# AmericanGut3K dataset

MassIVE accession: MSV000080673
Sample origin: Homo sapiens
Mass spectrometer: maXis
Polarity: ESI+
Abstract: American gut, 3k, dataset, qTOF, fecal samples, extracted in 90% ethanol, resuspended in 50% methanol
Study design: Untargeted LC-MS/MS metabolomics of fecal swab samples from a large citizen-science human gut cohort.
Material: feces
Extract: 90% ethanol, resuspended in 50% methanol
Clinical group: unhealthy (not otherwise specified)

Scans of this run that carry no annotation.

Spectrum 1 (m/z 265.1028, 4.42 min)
83.0493 : 7%
89.0208 : 10%
91.0490 : 5%
193.0587 : 9%
265.1024 : 100%

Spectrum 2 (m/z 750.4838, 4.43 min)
89.0628 : 10%
99.0783 : 7%
143.1073 : 100%
144.1104 : 14%
175.0978 : 10%
213.1683 : 7%
263.1049 : 8%
277.1403 : 9%
281.1651 : 7%
362.0760 : 7%
397.2677 : 10%
488.7279 : 8%
493.1868 : 8%
651.3957 : 11%
654.4284 : 7%
656.8351 : 7%
684.4941 : 7%
733.4540 : 7%
746.9694 : 9%
747.2422 : 15%
748.4415 : 9%
750.4885 : 58%

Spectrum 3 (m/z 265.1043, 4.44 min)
107.0852 : 6%
121.1000 : 4%
135.0858 : 6%
193.0810 : 6%
245.1475 : 6%
250.2067 : 4%
265.1035 : 100%

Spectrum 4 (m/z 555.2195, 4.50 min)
102.0638 : 12%
121.1040 : 13%
183.1376 : 9%
184.1408 : 10%
213.0749 : 9%
215.0946 : 9%
222.1878 : 10%
255.1555 : 11%
281.2107 : 9%
305.2133 : 11%
329.1529 : 12%
340.2458 : 9%
353.2180 : 9%
440.9971 : 11%
460.2861 : 9%
480.2646 : 10%
525.2492 : 9%
526.7986 : 10%
529.2175 : 26%
549.8101 : 10%
553.5036 : 9%
555.2197 : 100%

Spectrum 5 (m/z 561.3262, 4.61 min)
90.0487 : 12%
107.0701 : 11%
111.0754 : 21%
118.0967 : 11%
166.0904 : 24%
171.1346 : 11%
173.1312 : 11%
175.1281 : 12%
177.1016 : 15%
203.1426 : 10%
240.1661 : 13%
307.0970 : 11%
317.2190 : 13%
328.2329 : 11%
371.2084 : 11%
542.3185 : 15%
554.6580 : 11%
556.8097 : 12%
558.4125 : 16%
559.2602 : 20%
559.3191 : 15%
561.3241 : 100%

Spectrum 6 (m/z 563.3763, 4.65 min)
124.0781 : 1%
133.0830 : 2%
156.1373 : 1%
169.1012 : 1%
175.1288 : 1%
187.1035 : 1%
241.1770 : 1%
243.1504 : 1%
288.0184 : 1%
295.1977 : 1%
320.1992 : 1%
354.1866 : 2%
498.9830 : 1%
502.3585 : 1%
503.2307 : 2%
543.3950 : 2%
547.3457 : 1%
559.9576 : 2%
560.3067 : 2%
560.3995 : 1%
561.3208 : 6%
563.3768 : 100%

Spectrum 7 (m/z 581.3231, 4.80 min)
147.1160 : 22%
213.1543 : 21%
233.0788 : 12%
241.1805 : 32%
242.1819 : 12%
305.1445 : 19%
305.1862 : 12%
307.2453 : 15%
324.3492 : 12%
325.2566 : 35%
330.1691 : 15%
350.2434 : 19%
353.2519 : 13%
354.2527 : 21%
371.2601 : 69%
372.2647 : 34%
373.2707 : 15%
416.2560 : 16%
428.2834 : 100%
429.2816 : 24%
567.3749 : 19%
581.3210 : 76%

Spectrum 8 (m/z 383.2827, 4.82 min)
171.1369 : 100%
172.1408 : 14%
365.2526 : 11%

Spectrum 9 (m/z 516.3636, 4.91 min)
171.1369 : 100%
172.1403 : 10%
497.3312 : 18%
498.3349 : 4%
514.3588 : 22%

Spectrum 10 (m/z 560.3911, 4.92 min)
89.0588 : 5%
133.0854 : 5%
171.1369 : 100%
172.1406 : 10%
541.3578 : 17%
542.3624 : 4%
558.3839 : 35%

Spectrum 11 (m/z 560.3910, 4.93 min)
89.0585 : 5%
133.0843 : 5%
171.1368 : 100%
172.1399 : 12%
541.3582 : 23%
542.3623 : 7%
558.3840 : 49%

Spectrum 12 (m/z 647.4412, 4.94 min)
89.0585 : 6%
133.0848 : 7%
171.1368 : 100%
172.1399 : 10%
629.4103 : 18%
630.4147 : 7%
647.4414 : 31%

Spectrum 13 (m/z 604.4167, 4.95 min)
89.0584 : 6%
133.0845 : 7%
171.1369 : 100%
172.1406 : 11%
585.3846 : 15%
586.3878 : 4%
602.4109 : 48%

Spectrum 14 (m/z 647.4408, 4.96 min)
89.0583 : 5%
133.0845 : 7%
171.1367 : 100%
172.1403 : 10%
629.4103 : 12%
647.4402 : 17%

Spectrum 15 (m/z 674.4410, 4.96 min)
89.0582 : 7%
133.0853 : 8%
171.1364 : 100%
172.1405 : 11%
177.1107 : 5%
674.4440 : 5%

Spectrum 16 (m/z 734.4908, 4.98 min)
89.0589 : 7%
133.0845 : 7%
171.1368 : 100%
172.1404 : 9%
717.4615 : 8%
734.4904 : 54%

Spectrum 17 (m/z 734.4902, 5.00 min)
89.0581 : 9%
133.0842 : 7%
171.1366 : 89%
172.1395 : 8%
717.4612 : 8%
718.4659 : 4%
734.4903 : 100%

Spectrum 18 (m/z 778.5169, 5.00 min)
89.0583 : 7%
133.0842 : 8%
171.1372 : 100%
172.1401 : 10%
761.4938 : 6%
778.5163 : 54%

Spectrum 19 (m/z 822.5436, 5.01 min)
89.0577 : 10%
133.0854 : 7%
171.1367 : 100%
172.1400 : 6%
822.5438 : 54%

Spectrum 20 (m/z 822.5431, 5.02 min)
89.0583 : 9%
133.0835 : 8%
171.1365 : 100%
172.1391 : 10%
177.1108 : 4%
822.5433 : 56%

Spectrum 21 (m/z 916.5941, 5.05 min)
173.1300 : 4%
187.1450 : 6%
259.1643 : 5%
309.2542 : 14%
310.2618 : 6%
319.2417 : 6%
327.2645 : 22%
328.2721 : 6%
337.2522 : 18%
355.2651 : 24%
356.2636 : 9%
373.2757 : 21%
374.2742 : 6%
490.2923 : 12%
508.3004 : 10%
526.3171 : 100%
527.3168 : 33%
528.3225 : 5%

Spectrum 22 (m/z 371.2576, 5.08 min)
119.0837 : 8%
145.1000 : 28%
147.1159 : 46%
148.1200 : 9%
157.1010 : 6%
159.1160 : 9%
161.1327 : 9%
165.1259 : 8%
171.1171 : 6%
185.1329 : 6%
197.1319 : 6%
199.1466 : 15%
211.1488 : 10%
213.1640 : 12%
229.1562 : 9%
307.2408 : 14%
325.2522 : 86%
326.2548 : 21%
335.2363 : 12%
353.2463 : 24%
354.2483 : 7%
371.2582 : 100%

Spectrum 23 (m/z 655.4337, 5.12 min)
98.9815 : 13%
145.0987 : 5%
147.1150 : 14%
161.1366 : 6%
171.1348 : 4%
197.1279 : 5%
199.1476 : 5%
209.1302 : 5%
214.1695 : 4%
267.1713 : 5%
325.2522 : 51%
326.2517 : 10%
335.2340 : 6%
353.2437 : 24%
354.2484 : 10%
371.2586 : 100%
372.2594 : 34%
389.2672 : 46%
390.2738 : 14%
391.2728 : 6%
653.2780 : 6%
655.4318 : 11%

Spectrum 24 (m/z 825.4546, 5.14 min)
79.0517 : 5%
133.0866 : 8%
187.0516 : 5%
219.1756 : 6%
253.1052 : 5%
289.0940 : 4%
290.2519 : 5%
410.2289 : 7%
410.3020 : 9%
413.1904 : 5%
416.2143 : 10%
433.3494 : 6%
437.1934 : 100%
438.1954 : 31%
439.1823 : 6%
453.6718 : 4%
500.3131 : 4%
724.4785 : 4%
822.4567 : 5%
822.5244 : 5%
823.4774 : 5%
825.4644 : 5%

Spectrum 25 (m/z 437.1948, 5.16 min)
101.0563 : 5%
119.0839 : 3%
129.0701 : 4%
131.0636 : 4%
177.0010 : 5%
191.1743 : 6%
203.9210 : 5%
225.1825 : 3%
249.1769 : 6%
260.9875 : 5%
268.1729 : 3%
324.1307 : 3%
360.2994 : 3%
380.2996 : 4%
391.1105 : 3%
406.1604 : 3%
412.1238 : 4%
423.1769 : 3%
430.1341 : 6%
432.1354 : 3%
435.2720 : 6%
437.1941 : 100%

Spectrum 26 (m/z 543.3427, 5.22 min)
133.0987 : 5%
145.1002 : 10%
159.1136 : 11%
175.1513 : 5%
193.1239 : 5%
197.1522 : 5%
201.1638 : 6%
215.1779 : 5%
218.0811 : 5%
309.2563 : 47%
310.2640 : 18%
337.2530 : 14%
338.2595 : 5%
355.2654 : 30%
356.2722 : 9%
373.2769 : 17%
374.2766 : 5%
526.2010 : 7%
526.2638 : 8%
526.3171 : 100%
527.3189 : 37%
530.2911 : 5%

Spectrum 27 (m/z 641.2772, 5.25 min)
117.0668 : 7%
143.0824 : 15%
145.1013 : 6%
157.1022 : 6%
199.1469 : 31%
257.1909 : 6%
259.1713 : 22%
269.2066 : 7%
331.1965 : 6%
387.3771 : 6%
459.2268 : 8%
461.2238 : 10%
519.2678 : 16%
521.2315 : 7%
579.2732 : 19%
580.1979 : 7%
581.2571 : 45%
582.2513 : 13%
582.2831 : 12%
583.2692 : 14%
639.2963 : 95%
641.2799 : 100%

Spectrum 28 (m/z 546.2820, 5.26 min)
117.0711 : 2%
153.0855 : 1%
163.0775 : 2%
219.1782 : 1%
243.1358 : 1%
247.1669 : 1%
265.1288 : 1%
280.1551 : 2%
309.2512 : 2%
325.2485 : 2%
327.2540 : 1%
411.2428 : 3%
526.2166 : 1%
526.3081 : 4%
528.2195 : 1%
528.2678 : 7%
528.3150 : 2%
529.2768 : 4%
530.2725 : 1%
543.2744 : 1%
543.7717 : 2%
546.2829 : 100%

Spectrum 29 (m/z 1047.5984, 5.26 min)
307.2434 : 5%
325.2513 : 21%
326.2572 : 6%
353.2452 : 9%
371.2567 : 25%
372.2621 : 8%
506.2901 : 5%
524.3007 : 100%
525.3038 : 35%
526.3083 : 10%
1047.5895 : 5%

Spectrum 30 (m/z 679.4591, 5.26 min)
117.0680 : 2%
155.0838 : 2%
184.1230 : 2%
205.1358 : 2%
221.1353 : 2%
261.2181 : 3%
321.1494 : 3%
321.2359 : 3%
323.2545 : 2%
350.2005 : 2%
351.7065 : 2%
375.1813 : 3%
409.1482 : 2%
420.2470 : 3%
452.6959 : 3%
483.2806 : 2%
559.3020 : 2%
647.3015 : 2%
676.3665 : 3%
677.0543 : 2%
677.3895 : 4%
679.4609 : 100%

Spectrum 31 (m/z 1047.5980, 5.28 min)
307.2401 : 7%
325.2508 : 33%
326.2527 : 5%
353.2451 : 10%
371.2575 : 24%
372.2590 : 10%
524.3017 : 100%
525.3048 : 35%
526.3080 : 7%
1047.6125 : 4%

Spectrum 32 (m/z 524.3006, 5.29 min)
133.1011 : 2%
136.0378 : 5%
145.0992 : 9%
147.1149 : 14%
161.1320 : 4%
165.1257 : 3%
185.1318 : 2%
197.1305 : 3%
199.1469 : 6%
211.1492 : 3%
213.1608 : 4%
243.1352 : 2%
307.2409 : 5%
325.2517 : 40%
326.2527 : 10%
335.2347 : 8%
353.2466 : 13%
354.2480 : 3%
371.2578 : 51%
372.2609 : 11%
506.2925 : 7%
524.3015 : 100%

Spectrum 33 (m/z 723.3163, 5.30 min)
89.0550 : 10%
95.0833 : 11%
145.0976 : 15%
147.0765 : 10%
157.1001 : 16%
170.1365 : 11%
225.1676 : 17%
243.1936 : 11%
281.2011 : 22%
323.2549 : 20%
337.2238 : 12%
401.2250 : 11%
405.1461 : 12%
506.3286 : 11%
545.2670 : 14%
605.3151 : 15%
663.3165 : 14%
664.2972 : 14%
666.3205 : 12%
719.4307 : 13%
721.4348 : 68%
723.3203 : 100%

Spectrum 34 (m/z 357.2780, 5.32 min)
81.0699 : 6%
123.1193 : 5%
133.1028 : 6%
135.1160 : 9%
147.1162 : 4%
149.0995 : 4%
149.1321 : 7%
175.1524 : 6%
181.1209 : 4%
189.1644 : 5%
205.1596 : 5%
207.1355 : 5%
215.1787 : 10%
229.1996 : 7%
257.1895 : 4%
263.1990 : 5%
272.9486 : 4%
275.1959 : 5%
314.1859 : 8%
332.1938 : 6%
339.2719 : 7%
357.2789 : 100%

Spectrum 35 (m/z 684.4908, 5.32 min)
119.0827 : 14%
133.0834 : 12%
173.0857 : 10%
175.1473 : 9%
177.1105 : 21%
290.1601 : 9%
323.2569 : 32%
324.2492 : 15%
335.1584 : 22%
339.2563 : 13%
349.0420 : 10%
351.9611 : 9%
357.1483 : 100%
359.1465 : 12%
371.1640 : 14%
372.1662 : 14%
375.1522 : 11%
561.2792 : 11%
645.4181 : 9%
649.4473 : 12%
681.3143 : 18%
682.3364 : 10%

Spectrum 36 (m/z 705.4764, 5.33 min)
119.0834 : 4%
159.1163 : 6%
163.1486 : 4%
195.1349 : 5%
215.1768 : 6%
247.1696 : 4%
337.2536 : 6%
339.2697 : 9%
355.2601 : 16%
356.2643 : 7%
357.2786 : 100%
358.2794 : 25%
373.2711 : 17%
375.2912 : 9%
376.2917 : 6%

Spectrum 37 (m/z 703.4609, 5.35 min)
119.0853 : 7%
149.1354 : 5%
171.1353 : 10%
201.1693 : 6%
211.1481 : 7%
213.1623 : 6%
215.1778 : 8%
221.1539 : 7%
223.1705 : 6%
243.2112 : 6%
269.2105 : 17%
319.2374 : 10%
337.2235 : 7%
337.2542 : 25%
355.2618 : 95%
356.2655 : 27%
357.2777 : 80%
358.2806 : 18%
371.1642 : 5%
373.2728 : 100%
374.2784 : 19%
375.2878 : 6%

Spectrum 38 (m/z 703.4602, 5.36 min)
131.0836 : 6%
133.1001 : 7%
158.1071 : 5%
159.1156 : 5%
161.1298 : 5%
171.1383 : 6%
213.1629 : 7%
215.1758 : 6%
225.1678 : 8%
255.1736 : 5%
285.1894 : 5%
337.2519 : 27%
338.2541 : 7%
355.2616 : 100%
356.2682 : 23%
357.1487 : 7%
357.2735 : 17%
358.2790 : 9%
371.1580 : 5%
373.2738 : 96%
374.2775 : 16%
375.2872 : 6%

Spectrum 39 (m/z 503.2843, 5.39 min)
177.1276 : 4%
187.1503 : 6%
213.1623 : 3%
258.1544 : 4%
292.2022 : 4%
307.1799 : 4%
357.2117 : 4%
359.0459 : 4%
367.2045 : 4%
387.2470 : 5%
426.3151 : 4%
427.2423 : 4%
435.1495 : 11%
440.1545 : 15%
457.2974 : 6%
458.1653 : 11%
463.2584 : 4%
500.2378 : 7%
500.3278 : 4%
501.2452 : 5%
501.3218 : 12%
503.2840 : 100%

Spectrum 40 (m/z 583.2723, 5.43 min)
87.0424 : 14%
131.0836 : 9%
157.0980 : 7%
159.1176 : 8%
171.1095 : 6%
171.1377 : 26%
201.1633 : 12%
261.1840 : 17%
343.1966 : 11%
401.2274 : 9%
403.2118 : 15%
461.2498 : 11%
462.2496 : 10%
463.2326 : 11%
521.2684 : 14%
522.2736 : 7%
523.2536 : 54%
524.2613 : 11%
580.3976 : 8%
581.2256 : 7%
581.2927 : 86%
583.2745 : 100%

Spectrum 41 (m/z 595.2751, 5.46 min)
129.0683 : 12%
133.1005 : 10%
149.1241 : 8%
171.1396 : 11%
177.1634 : 8%
295.1688 : 11%
296.1700 : 10%
323.2628 : 13%
404.7077 : 13%
415.2092 : 21%
421.7030 : 8%
453.2429 : 8%
475.2310 : 18%
476.2110 : 12%
477.2413 : 16%
515.3026 : 10%
535.2607 : 19%
536.2485 : 10%
584.3351 : 8%
592.3780 : 9%
593.2933 : 9%
595.2681 : 100%

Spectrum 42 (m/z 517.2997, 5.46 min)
123.1115 : 8%
143.0004 : 8%
161.1419 : 9%
195.1395 : 8%
221.1184 : 10%
228.2017 : 10%
239.1579 : 9%
259.1474 : 10%
263.1992 : 11%
275.1932 : 10%
320.1512 : 13%
348.7363 : 9%
399.2048 : 9%
409.2132 : 9%
455.2532 : 9%
459.2313 : 14%
484.1066 : 12%
503.3421 : 8%
510.7647 : 8%
514.7827 : 9%
515.2884 : 9%
517.3002 : 100%

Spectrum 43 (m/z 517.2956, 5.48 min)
95.0846 : 12%
107.0499 : 11%
115.9615 : 10%
131.0928 : 17%
133.0827 : 9%
137.0181 : 7%
163.1148 : 7%
185.1318 : 11%
205.1896 : 8%
209.0918 : 10%
227.2010 : 21%
237.1799 : 10%
249.1931 : 10%
257.1478 : 9%
257.1836 : 10%
272.1439 : 14%
346.7686 : 9%
396.2317 : 8%
443.2612 : 9%
482.3361 : 10%
515.3206 : 10%
517.3009 : 100%

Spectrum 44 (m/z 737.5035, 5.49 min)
89.0563 : 3%
199.1373 : 3%
227.1915 : 5%
297.1825 : 8%
299.1944 : 4%
345.8835 : 4%
357.2055 : 3%
371.1670 : 5%
463.7906 : 3%
499.2351 : 3%
521.3248 : 3%
658.3090 : 4%
679.2777 : 3%
689.0723 : 4%
717.2912 : 4%
733.4695 : 4%
734.3925 : 3%
734.4623 : 4%
735.3550 : 3%
735.4218 : 4%
735.4880 : 6%
737.5036 : 100%

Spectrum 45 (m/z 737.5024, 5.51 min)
117.0772 : 3%
133.0798 : 2%
193.0329 : 3%
199.1072 : 3%
229.1398 : 2%
297.1883 : 4%
327.2119 : 4%
331.2166 : 2%
354.2118 : 2%
373.2373 : 2%
375.2613 : 2%
457.2600 : 4%
679.2943 : 7%
681.3235 : 3%
709.1050 : 2%
713.3347 : 3%
730.3977 : 3%
734.3484 : 4%
734.4583 : 3%
735.3626 : 3%
735.3996 : 3%
737.5049 : 100%

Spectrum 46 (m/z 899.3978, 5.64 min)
85.1019 : 12%
133.0824 : 28%
167.1019 : 13%
227.2036 : 22%
277.1954 : 22%
397.2415 : 12%
479.2614 : 11%
529.7050 : 11%
657.3322 : 11%
659.3018 : 16%
719.3165 : 22%
767.4531 : 10%
818.3889 : 11%
837.3878 : 14%
839.3904 : 24%
840.3820 : 18%
895.3927 : 19%
895.5496 : 14%
895.6094 : 10%
897.4097 : 54%
897.5253 : 21%
899.3893 : 100%

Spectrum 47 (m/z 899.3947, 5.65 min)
113.1352 : 9%
121.1048 : 9%
124.0846 : 10%
181.1003 : 12%
207.1136 : 11%
277.1959 : 11%
337.2135 : 10%
397.2381 : 11%
538.2939 : 8%
569.3123 : 8%
599.3144 : 9%
659.2961 : 10%
818.3821 : 9%
836.3591 : 10%
839.3698 : 21%
840.3737 : 12%
849.7038 : 11%
895.3824 : 10%
895.4335 : 10%
896.4193 : 12%
897.4070 : 55%
899.3911 : 100%

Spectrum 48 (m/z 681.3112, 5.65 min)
90.0655 : 10%
121.1015 : 10%
168.1106 : 9%
209.0487 : 8%
283.1689 : 10%
299.2062 : 7%
339.2453 : 8%
345.2066 : 7%
359.2135 : 10%
383.2364 : 8%
441.2266 : 12%
442.2314 : 10%
501.2434 : 10%
561.2649 : 8%
621.2893 : 43%
623.3302 : 7%
672.8817 : 9%
678.4146 : 10%
679.2546 : 9%
679.3420 : 13%
679.4221 : 100%
681.3098 : 95%

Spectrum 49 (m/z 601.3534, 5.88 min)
89.0587 : 17%
133.0846 : 11%
145.0970 : 6%
147.1147 : 9%
177.1108 : 5%
213.1853 : 82%
227.1982 : 6%
234.1398 : 5%
298.2402 : 7%
351.2512 : 6%
361.2326 : 5%
377.2289 : 5%
429.8965 : 6%
467.2937 : 7%
481.2793 : 6%
527.3262 : 7%
542.2950 : 5%
598.3018 : 5%
598.3587 : 5%
599.3616 : 5%
599.4409 : 5%
601.3578 : 100%

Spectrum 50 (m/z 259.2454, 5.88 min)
90.0547 : 4%
212.2352 : 6%
230.2451 : 100%
231.2491 : 22%
240.2304 : 39%
259.2427 : 25%

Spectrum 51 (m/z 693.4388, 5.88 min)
133.0812 : 3%
167.1395 : 4%
171.1165 : 4%
191.0574 : 3%
227.1801 : 4%
298.2435 : 6%
313.2509 : 5%
453.2744 : 3%
455.2772 : 4%
517.2744 : 4%
577.2938 : 4%
633.3106 : 5%
635.3439 : 11%
636.3495 : 4%
638.3347 : 3%
660.0599 : 3%
689.4627 : 5%
690.3907 : 6%
690.4508 : 15%
691.3924 : 4%
691.4555 : 17%
693.4371 : 100%

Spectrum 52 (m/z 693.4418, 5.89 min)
89.0582 : 3%
131.0815 : 4%
133.0881 : 3%
147.1136 : 3%
213.1855 : 3%
214.1848 : 4%
315.2354 : 7%
395.2511 : 4%
455.2770 : 4%
507.2796 : 3%
573.3123 : 5%
574.3401 : 3%
575.3146 : 4%
576.3187 : 4%
577.2916 : 5%
615.3300 : 4%
635.3398 : 6%
637.3188 : 7%
689.4372 : 5%
690.4567 : 21%
691.4625 : 16%
693.4391 : 100%

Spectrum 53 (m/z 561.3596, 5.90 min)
97.0996 : 2%
121.0935 : 2%
139.0768 : 2%
140.1116 : 2%
177.1103 : 4%
196.1349 : 2%
243.1028 : 2%
243.2038 : 2%
301.8406 : 2%
351.7046 : 2%
354.2087 : 2%
375.1963 : 2%
393.2203 : 2%
408.2057 : 2%
443.2507 : 2%
512.3256 : 3%
543.4252 : 2%
554.3541 : 2%
558.3365 : 12%
559.3477 : 6%
559.3750 : 7%
561.3610 : 100%

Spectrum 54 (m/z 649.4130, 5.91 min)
129.0483 : 4%
132.0831 : 4%
133.0825 : 5%
177.1086 : 4%
209.1788 : 4%
229.1941 : 6%
240.2336 : 5%
289.2163 : 5%
293.2050 : 4%
305.8721 : 6%
321.2012 : 4%
391.1538 : 4%
463.2526 : 9%
464.2536 : 5%
543.3292 : 5%
624.0225 : 5%
645.4823 : 4%
646.3189 : 5%
646.4191 : 22%
647.3304 : 6%
647.4303 : 26%
649.4153 : 100%

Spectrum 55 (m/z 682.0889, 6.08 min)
85.0983 : 22%
89.0589 : 83%
131.0658 : 27%
133.0844 : 93%
144.0775 : 52%
166.0893 : 22%
177.1105 : 45%
188.1021 : 23%
210.1157 : 24%
221.1343 : 46%
227.1992 : 18%
247.2069 : 46%
254.1423 : 27%
291.2310 : 38%
407.2010 : 18%
451.2286 : 23%
495.2560 : 21%
678.4103 : 21%
679.4528 : 20%
680.1024 : 32%
680.4274 : 59%
682.0865 : 100%

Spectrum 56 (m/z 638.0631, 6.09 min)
85.0992 : 41%
87.0424 : 35%
89.0586 : 91%
121.0622 : 21%
124.0794 : 18%
133.0837 : 100%
144.0764 : 16%
166.0911 : 22%
177.1102 : 67%
188.1034 : 33%
199.1237 : 16%
210.1160 : 22%
221.1404 : 29%
247.2030 : 50%
254.1468 : 17%
265.1645 : 18%
291.2289 : 28%
407.2044 : 19%
451.2283 : 25%
636.0679 : 31%
636.4093 : 34%
638.0609 : 81%

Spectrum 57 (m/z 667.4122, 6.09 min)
89.0579 : 72%
133.0851 : 100%
134.0872 : 19%
144.0771 : 30%
147.0800 : 25%
155.0986 : 16%
166.0908 : 17%
177.1111 : 63%
221.1356 : 32%
247.2062 : 19%
291.2325 : 30%
307.2661 : 14%
355.2278 : 14%
407.2046 : 21%
451.2285 : 20%
495.2560 : 15%
539.2821 : 15%
659.7473 : 27%
660.4193 : 22%
665.4193 : 60%
665.7600 : 21%
667.4094 : 96%

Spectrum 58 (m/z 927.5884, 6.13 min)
89.0586 : 2%
133.0844 : 1%
134.0882 : 1%
177.1091 : 1%
227.1994 : 14%
228.2018 : 7%
727.4175 : 1%
923.6362 : 7%
924.0715 : 1%
924.6299 : 4%
925.5588 : 3%
925.6570 : 1%
926.0500 : 2%
927.5884 : 100%

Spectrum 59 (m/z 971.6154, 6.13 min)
89.0580 : 2%
133.0843 : 2%
177.1103 : 2%
221.1335 : 1%
227.1999 : 14%
228.2029 : 7%
291.2367 : 1%
771.4336 : 2%
772.4399 : 1%
966.6575 : 1%
967.1105 : 1%
967.6612 : 9%
968.1043 : 1%
968.6672 : 3%
969.5915 : 2%
970.0910 : 2%
971.6154 : 100%

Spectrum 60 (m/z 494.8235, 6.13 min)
89.0583 : 11%
133.0835 : 12%
177.1103 : 8%
227.2000 : 100%
228.2032 : 19%

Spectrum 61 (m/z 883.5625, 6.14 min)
89.0578 : 1%
133.0840 : 1%
227.2002 : 8%
228.2023 : 5%
229.2047 : 1%
683.3842 : 1%
879.6124 : 7%
880.0571 : 1%
880.6129 : 4%
881.4188 : 1%
881.5286 : 2%
881.6147 : 1%
882.0330 : 3%
883.5629 : 100%

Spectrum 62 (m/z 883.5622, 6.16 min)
89.0584 : 1%
133.0841 : 1%
227.1999 : 10%
228.2030 : 5%
229.2057 : 1%
683.3821 : 1%
684.3859 : 1%
879.6091 : 4%
880.6102 : 3%
881.5330 : 1%
881.6156 : 1%
882.0332 : 1%
883.5624 : 100%

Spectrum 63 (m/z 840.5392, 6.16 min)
227.1999 : 4%
228.2042 : 3%
639.3552 : 2%
836.5854 : 2%
837.5032 : 2%
837.5887 : 1%
838.0057 : 2%
840.5394 : 100%
